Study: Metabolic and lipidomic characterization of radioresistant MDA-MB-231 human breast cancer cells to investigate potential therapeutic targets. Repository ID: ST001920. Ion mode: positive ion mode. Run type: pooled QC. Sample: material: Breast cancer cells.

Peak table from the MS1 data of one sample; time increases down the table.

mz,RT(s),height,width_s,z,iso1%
918.5,110,1.8e4,2,-,-
831.0,110,1.8e4,1,-,-
1039.2,110,1.7e4,5,1,87
733.5,111,3.6e4,14,-,-
706.5,111,2.2e4,8,-,-
746.1,111,2.2e4,3,-,-
777.1,111,2.1e4,2,-,-
775.9,111,1.9e4,3,-,-
671.4,111,1.7e4,8,-,-
609.2,111,2.7e4,3,-,-
1169.3,111,2.1e4,5,-,-
1043.0,111,1.9e4,5,-,-
578.3,111,3.5e4,2,-,-
1013.8,111,3.3e4,2,1,78
797.3,111,2.1e4,6,-,-
1029.2,111,1.9e4,2,-,-
749.6,111,1.9e4,1,-,-
806.3,111,1.9e4,2,-,-
627.1,111,2.2e4,4,-,-
808.5,111,2.9e4,3,-,-
577.3,111,2.2e4,1,-,-
522.9,111,2.0e4,9,-,-
823.5,111,1.8e4,6,-,-
1168.6,111,2.1e4,4,-,-
768.5,111,2.8e4,5,-,-
814.5,111,2.1e4,4,-,-
686.1,111,2.0e4,10,-,-
744.6,111,2.0e4,1,1,52
480.6,111,2.0e4,6,-,-
670.5,111,1.9e4,6,-,-
798.6,111,2.8e4,13,-,-
607.1,111,2.1e4,13,-,-
829.2,111,2.0e4,1,-,-
614.5,111,1.9e4,3,-,-
896.6,112,2.3e4,4,1,49
746.8,112,2.3e4,3,-,-
811.6,112,2.0e4,3,-,-
1034.0,112,2.0e4,7,-,-
1070.6,112,1.9e4,2,-,-
1040.3,112,1.9e4,2,-,-
